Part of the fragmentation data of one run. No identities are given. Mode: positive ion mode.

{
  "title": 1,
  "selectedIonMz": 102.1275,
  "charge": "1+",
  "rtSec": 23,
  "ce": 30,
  "mz_array": [69.9942,80.4244,97.4210],
  "intensity_array": [999,867,858]
}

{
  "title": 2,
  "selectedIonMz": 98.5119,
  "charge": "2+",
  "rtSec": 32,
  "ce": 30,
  "mz_array": [81.0701,87.0042,72.9376,79.0545,113.9636,55.0548,71.0497,57.9354,70.0657,131.9741,56.9428,90.9479,53.0391,81.0340,88.0044,127.2492,154.9911,64.9392,55.9347],
  "intensity_array": [999,331,239,238,227,165,152,150,141,132,109,99,71,65,61,57,53,49,49]
}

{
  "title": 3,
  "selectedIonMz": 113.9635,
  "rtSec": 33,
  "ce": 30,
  "mz_array": [69.8325,97.4242,98.7307,56.6520],
  "intensity_array": [999,897,677,578]
}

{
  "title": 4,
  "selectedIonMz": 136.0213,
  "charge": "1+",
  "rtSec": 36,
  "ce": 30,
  "mz_array": [136.0217,87.9339,111.9740,63.0039],
  "intensity_array": [999,321,314,306]
}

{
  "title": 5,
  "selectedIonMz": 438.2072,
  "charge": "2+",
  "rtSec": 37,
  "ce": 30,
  "mz_array": [288.1448,429.2021,420.1967,85.0285,91.0390,339.1721,303.1508,330.1653,61.0290,348.1756,273.1397,97.0284,429.7049,321.1608,411.1910,127.0391,438.2085,297.1511,312.1557,288.6460,73.0289,306.1553],
  "intensity_array": [999,938,866,821,769,663,615,606,586,515,467,455,418,382,371,329,326,322,306,301,268,265]
}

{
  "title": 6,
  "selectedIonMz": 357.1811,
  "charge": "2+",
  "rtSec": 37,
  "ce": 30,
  "mz_array": [288.1448,339.1707,348.1769,303.1506,330.1666,273.1394,321.1604,297.1511,312.1558,84.0809,288.6462,339.6714,279.1392,110.0602,306.1553,330.6679,273.6420,357.1809,87.0555,270.6263,303.6512,88.0394],
  "intensity_array": [999,916,744,697,644,606,570,443,433,420,362,311,295,261,215,212,207,206,204,204,195,194]
}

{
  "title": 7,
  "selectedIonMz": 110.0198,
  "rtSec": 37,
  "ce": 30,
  "mz_array": [69.0925,69.0892,97.4230,64.0061,54.2765],
  "intensity_array": [999,821,774,429,370]
}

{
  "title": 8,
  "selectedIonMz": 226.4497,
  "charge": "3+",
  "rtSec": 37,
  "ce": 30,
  "mz_array": [220.9816,192.9864,84.0810,221.9829,150.5817,243.9980,202.9704,87.0553,128.0705,141.5757,97.0284,228.1232,273.1449,164.9915,84.5604,151.0835,127.5788,218.9842,81.0339,193.9877,139.0869,219.9852],
  "intensity_array": [999,223,180,176,114,93,85,85,68,61,55,55,50,45,42,34,34,33,32,32,32,32]
}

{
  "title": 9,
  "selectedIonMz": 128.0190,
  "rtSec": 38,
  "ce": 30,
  "mz_array": [105.0034,128.0190,100.0245,70.7816,112.7526,53.1955,67.5407,70.6053],
  "intensity_array": [999,772,628,480,453,428,392,363]
}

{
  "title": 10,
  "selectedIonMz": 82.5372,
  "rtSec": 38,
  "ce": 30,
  "mz_array": [71.0296,80.0347,62.0243,72.0283],
  "intensity_array": [999,206,61,55]
}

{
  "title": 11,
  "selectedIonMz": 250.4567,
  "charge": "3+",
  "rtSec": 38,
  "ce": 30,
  "mz_array": [72.0813,198.1125,215.1392,216.1231,98.9841,234.1335,84.0811,233.1496,70.0657,59.0497,114.0912,228.1231,131.1180,89.1076,84.0447,110.0599,144.1017,201.5974,227.9451,145.6664,102.0547,167.1181],
  "intensity_array": [999,428,353,286,209,195,184,183,131,101,94,83,75,75,65,43,32,30,28,25,25,23]
}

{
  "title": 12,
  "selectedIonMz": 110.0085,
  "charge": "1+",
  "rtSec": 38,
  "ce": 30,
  "mz_array": [70.2863,64.3172,61.7644,74.7938,56.4120],
  "intensity_array": [999,606,582,543,534]
}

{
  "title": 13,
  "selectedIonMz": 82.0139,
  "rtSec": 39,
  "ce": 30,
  "mz_array": [71.0295,80.0346,62.0243,82.0139,56.9654],
  "intensity_array": [999,216,58,53,28]
}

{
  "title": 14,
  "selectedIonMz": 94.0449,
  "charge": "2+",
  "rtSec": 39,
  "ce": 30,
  "mz_array": [71.0295,80.0346,82.5373,71.5301,72.0283,100.0242,62.0243,80.5351,81.0333,118.0349,83.0381,50.5164],
  "intensity_array": [999,296,150,109,69,61,48,39,24,23,21,21]
}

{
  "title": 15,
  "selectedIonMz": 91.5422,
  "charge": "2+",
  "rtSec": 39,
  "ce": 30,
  "mz_array": [100.0242,118.0347,80.0345,82.0141,136.0454,101.0249,102.0218,119.0360,123.0404,141.0509,91.5421,80.5354,79.5370,89.0397,117.0508,120.0324,83.0148,81.0333,135.0609,65.5216,71.0295,65.0391],
  "intensity_array": [999,648,432,202,178,149,79,77,75,64,64,56,51,46,44,41,33,32,30,29,28,26]
}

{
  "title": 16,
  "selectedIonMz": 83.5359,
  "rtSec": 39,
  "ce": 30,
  "mz_array": [72.0283,81.0333,71.0296,63.0231,80.0347],
  "intensity_array": [999,241,148,46,37]
}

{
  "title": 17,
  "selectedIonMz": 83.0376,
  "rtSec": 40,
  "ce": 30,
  "mz_array": [71.0296,80.0347,72.0283,62.0243,81.0333,83.0380],
  "intensity_array": [999,243,197,51,47,21]
}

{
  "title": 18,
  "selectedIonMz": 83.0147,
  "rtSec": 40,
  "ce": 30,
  "mz_array": [71.0296,80.0347,72.0283,62.0243,81.0333],
  "intensity_array": [999,234,193,60,50]
}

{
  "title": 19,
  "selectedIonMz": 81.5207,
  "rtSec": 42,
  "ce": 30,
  "mz_array": [71.0296,56.9654,62.0243],
  "intensity_array": [999,217,50]
}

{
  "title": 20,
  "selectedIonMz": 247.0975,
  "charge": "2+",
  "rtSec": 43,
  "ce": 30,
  "mz_array": [84.0810,189.1234,130.0862,128.0706,245.0507,142.0863,98.0964,263.0616,97.0284,241.1034,159.1130,119.0189,217.0870,169.0345,69.0340,199.5686,185.0297,187.0451,115.0389,172.0968,143.0188,155.0190],
  "intensity_array": [999,803,501,393,368,281,252,246,240,218,213,199,174,168,153,150,142,137,124,99,91,91]
}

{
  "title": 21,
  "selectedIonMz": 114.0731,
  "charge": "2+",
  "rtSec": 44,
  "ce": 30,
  "mz_array": [69.5343,70.3136,61.4305,64.6844],
  "intensity_array": [999,475,431,404]
}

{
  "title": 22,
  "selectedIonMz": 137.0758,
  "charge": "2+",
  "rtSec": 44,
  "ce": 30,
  "mz_array": [84.0810,57.0580,90.0626,56.0501,97.0284,83.0552,78.0630,70.0656,91.0704,69.0340,82.0654,112.0396,96.0627,143.0576,73.0289,97.4257,77.0734,69.7581,92.0608,100.0757,69.7615,251.8799],
  "intensity_array": [999,935,510,306,290,250,239,226,213,210,201,196,161,141,138,136,133,121,107,91,90,86]
}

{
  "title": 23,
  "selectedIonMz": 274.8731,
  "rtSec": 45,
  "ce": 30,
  "mz_array": [122.9244,190.9118,207.0507,206.8860],
  "intensity_array": [999,52,30,25]
}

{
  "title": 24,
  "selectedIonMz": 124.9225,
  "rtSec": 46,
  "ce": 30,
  "mz_array": [68.3542,97.4219,97.4274,61.8604,60.4191,63.1574,70.0202,55.5180,75.8304,96.6262,77.7166],
  "intensity_array": [999,465,282,229,220,205,198,196,192,190,182]
}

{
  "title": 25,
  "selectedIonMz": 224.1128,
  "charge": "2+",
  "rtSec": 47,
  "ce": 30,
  "mz_array": [206.1022,188.0915,74.0604,86.0601,158.0811,224.1121,84.0809,62.0606,97.0283,130.0861,128.0704,140.0704,170.0810,125.0232,98.0599,207.1056,126.0547,96.0443,56.0501,103.0388,127.0387],
  "intensity_array": [999,491,363,260,166,161,113,82,74,68,68,60,57,34,34,33,32,32,24,21,21]
}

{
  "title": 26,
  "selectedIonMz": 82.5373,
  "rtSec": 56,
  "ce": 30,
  "mz_array": [71.0296,80.0347,55.0549,72.0284,62.0244],
  "intensity_array": [999,295,69,61,53]
}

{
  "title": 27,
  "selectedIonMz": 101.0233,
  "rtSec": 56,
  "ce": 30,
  "mz_array": [52.7602,52.1178,50.5949],
  "intensity_array": [999,912,861]
}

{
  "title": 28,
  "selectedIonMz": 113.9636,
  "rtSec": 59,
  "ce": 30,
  "mz_array": [68.0391,74.9652,71.0260,91.1140,71.9825,60.0844,93.8697,102.0799,59.9341,81.0871,88.8856,66.9230],
  "intensity_array": [999,928,926,893,888,887,873,869,855,840,819,769]
}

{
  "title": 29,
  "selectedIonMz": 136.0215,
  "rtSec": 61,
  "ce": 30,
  "mz_array": [136.0214,97.4236,101.3897,66.6611,106.0343,94.2750,51.4680],
  "intensity_array": [999,460,332,329,323,313,304]
}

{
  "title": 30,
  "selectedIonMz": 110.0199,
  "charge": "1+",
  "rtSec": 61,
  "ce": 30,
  "mz_array": [92.7614,70.1528,61.7766,77.3390,66.7535,104.8116,69.3256],
  "intensity_array": [999,971,908,823,807,761,759]
}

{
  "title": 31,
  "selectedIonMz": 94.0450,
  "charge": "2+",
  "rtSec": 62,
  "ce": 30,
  "mz_array": [71.0295,68.9633,67.0547,80.0347,97.4231,96.0443,50.9955,51.8214,53.6712,62.7150,56.5547,66.0847],
  "intensity_array": [999,375,334,284,274,129,122,121,121,113,109,102]
}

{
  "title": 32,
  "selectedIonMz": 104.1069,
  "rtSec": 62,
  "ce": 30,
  "mz_array": [96.3909,65.3607],
  "intensity_array": [999,907]
}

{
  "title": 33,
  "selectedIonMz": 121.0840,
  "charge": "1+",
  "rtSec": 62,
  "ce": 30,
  "mz_array": [106.2142,60.8737,71.9339,54.5853,86.0443,55.2392],
  "intensity_array": [999,953,949,891,859,824]
}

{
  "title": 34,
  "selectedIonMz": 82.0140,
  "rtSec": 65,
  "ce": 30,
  "mz_array": [71.0296,80.0347,56.9654,62.0243,82.0140,55.0548],
  "intensity_array": [999,351,106,45,29,21]
}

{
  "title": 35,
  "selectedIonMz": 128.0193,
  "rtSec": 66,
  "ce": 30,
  "mz_array": [97.4251,61.2023,61.5190,118.8671],
  "intensity_array": [999,887,746,717]
}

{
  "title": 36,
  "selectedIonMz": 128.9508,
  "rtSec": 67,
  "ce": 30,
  "mz_array": [69.7770,97.4247,106.4555,58.3326,113.8680,87.7199],
  "intensity_array": [999,899,607,582,524,509]
}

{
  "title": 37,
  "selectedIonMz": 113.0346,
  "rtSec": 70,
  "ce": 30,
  "mz_array": [90.0874,98.9663,106.3499,92.3158],
  "intensity_array": [999,957,948,821]
}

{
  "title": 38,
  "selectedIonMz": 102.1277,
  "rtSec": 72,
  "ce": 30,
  "mz_array": [91.7306,84.5849,57.7729],
  "intensity_array": [999,949,827]
}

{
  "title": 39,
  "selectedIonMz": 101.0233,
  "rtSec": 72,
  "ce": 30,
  "mz_array": [70.4744,77.9694],
  "intensity_array": [999,907]
}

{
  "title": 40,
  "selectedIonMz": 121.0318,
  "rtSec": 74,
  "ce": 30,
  "mz_array": [58.7493,108.9292,88.2631,82.8524,110.5036,60.5963],
  "intensity_array": [999,982,958,935,878,834]
}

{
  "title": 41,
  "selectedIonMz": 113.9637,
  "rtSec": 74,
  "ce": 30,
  "mz_array": [97.4206,97.4263,52.2899,76.8810,70.8795,52.8861,58.3547,57.2007],
  "intensity_array": [999,907,824,802,768,732,728,627]
}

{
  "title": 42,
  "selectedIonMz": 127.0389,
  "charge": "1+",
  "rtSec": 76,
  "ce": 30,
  "mz_array": [97.4237,69.4096,76.5070,70.4197,55.1810,75.1747,75.4240,55.4507,50.2404,51.4946],
  "intensity_array": [999,849,574,562,552,548,548,514,494,490]
}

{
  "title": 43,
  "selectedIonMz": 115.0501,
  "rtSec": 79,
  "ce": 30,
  "mz_array": [69.8162,97.4243,102.9231,87.9370,70.2062,58.7926,56.4059,56.4635],
  "intensity_array": [999,782,628,570,568,564,529,486]
}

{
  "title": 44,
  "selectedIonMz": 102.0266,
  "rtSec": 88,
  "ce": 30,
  "mz_array": [51.5671,70.6058],
  "intensity_array": [999,937]
}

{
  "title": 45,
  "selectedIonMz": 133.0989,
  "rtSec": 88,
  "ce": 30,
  "mz_array": [87.0997,86.0965,70.0738,69.0274],
  "intensity_array": [999,294,124,106]
}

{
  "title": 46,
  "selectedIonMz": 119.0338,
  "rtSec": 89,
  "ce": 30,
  "mz_array": [70.6069,86.3126,94.7660],
  "intensity_array": [999,893,832]
}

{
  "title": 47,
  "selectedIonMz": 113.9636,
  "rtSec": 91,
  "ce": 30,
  "mz_array": [97.4241,69.1545,69.1514,59.3748,62.6722],
  "intensity_array": [999,740,624,561,506]
}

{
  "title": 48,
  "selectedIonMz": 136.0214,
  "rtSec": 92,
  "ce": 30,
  "mz_array": [136.0215,69.8718,97.4225,130.0814,57.1430,110.4518,64.0896,70.6601,68.5638],
  "intensity_array": [999,517,470,434,377,364,363,363,354]
}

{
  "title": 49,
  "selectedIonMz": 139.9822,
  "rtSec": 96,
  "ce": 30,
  "mz_array": [116.9660,139.9822,85.9752,119.0084],
  "intensity_array": [999,623,289,233]
}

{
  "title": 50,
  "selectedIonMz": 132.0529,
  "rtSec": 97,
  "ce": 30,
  "mz_array": [86.0966,69.3442,97.4233,95.1119,50.9657,79.1572,88.7087,108.1947,103.5526,71.5609],
  "intensity_array": [999,113,82,50,49,47,46,46,43,43]
}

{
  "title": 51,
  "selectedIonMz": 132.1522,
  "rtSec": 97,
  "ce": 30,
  "mz_array": [86.0965],
  "intensity_array": [999]
}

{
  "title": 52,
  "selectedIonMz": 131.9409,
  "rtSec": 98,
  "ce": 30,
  "mz_array": [86.0966,85.0014,99.9063,56.0857,76.0326],
  "intensity_array": [999,68,62,60,58]
}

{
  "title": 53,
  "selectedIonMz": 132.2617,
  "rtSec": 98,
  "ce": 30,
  "mz_array": [86.0966,70.0117,85.5562,85.7151,67.8598,89.3863,65.2987],
  "intensity_array": [999,67,61,61,51,49,47]
}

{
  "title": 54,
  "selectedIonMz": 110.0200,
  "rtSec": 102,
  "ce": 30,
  "mz_array": [68.4197,97.4268,68.4237,97.4216,72.0260,69.9656,70.0375],
  "intensity_array": [999,519,498,373,271,245,235]
}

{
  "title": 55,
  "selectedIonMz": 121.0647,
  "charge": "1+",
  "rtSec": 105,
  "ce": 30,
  "mz_array": [89.7094],
  "intensity_array": [999]
}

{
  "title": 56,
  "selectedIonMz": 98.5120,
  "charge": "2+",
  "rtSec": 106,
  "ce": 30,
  "mz_array": [81.0701,87.0043,79.0545,72.9376,113.9638,70.0656,57.9355,131.9745,69.0342,71.0497,55.0549,53.0393,56.9429,57.0342,69.8315,98.5120,88.0046,135.7082,90.9477,144.9362,73.1192,80.7490],
  "intensity_array": [999,326,325,190,175,149,117,108,104,103,102,101,81,77,58,57,55,46,46,46,43,41]
}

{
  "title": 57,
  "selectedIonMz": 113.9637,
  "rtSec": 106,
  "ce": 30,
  "mz_array": [80.7882],
  "intensity_array": [999]
}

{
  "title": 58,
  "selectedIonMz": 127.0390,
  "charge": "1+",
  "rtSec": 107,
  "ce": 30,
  "mz_array": [97.4244,69.6712,119.6678,63.6665,90.6312],
  "intensity_array": [999,849,636,590,574]
}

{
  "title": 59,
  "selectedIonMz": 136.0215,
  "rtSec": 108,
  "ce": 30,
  "mz_array": [136.0216,97.4237,70.2288,71.9477,51.9894,59.6063,96.5975],
  "intensity_array": [999,629,458,427,403,370,369]
}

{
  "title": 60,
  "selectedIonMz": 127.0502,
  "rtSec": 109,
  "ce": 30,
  "mz_array": [69.2597,97.4238,113.7783],
  "intensity_array": [999,633,335]
}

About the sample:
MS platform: Thermo Scientific Q Exactive Plus
MassIVE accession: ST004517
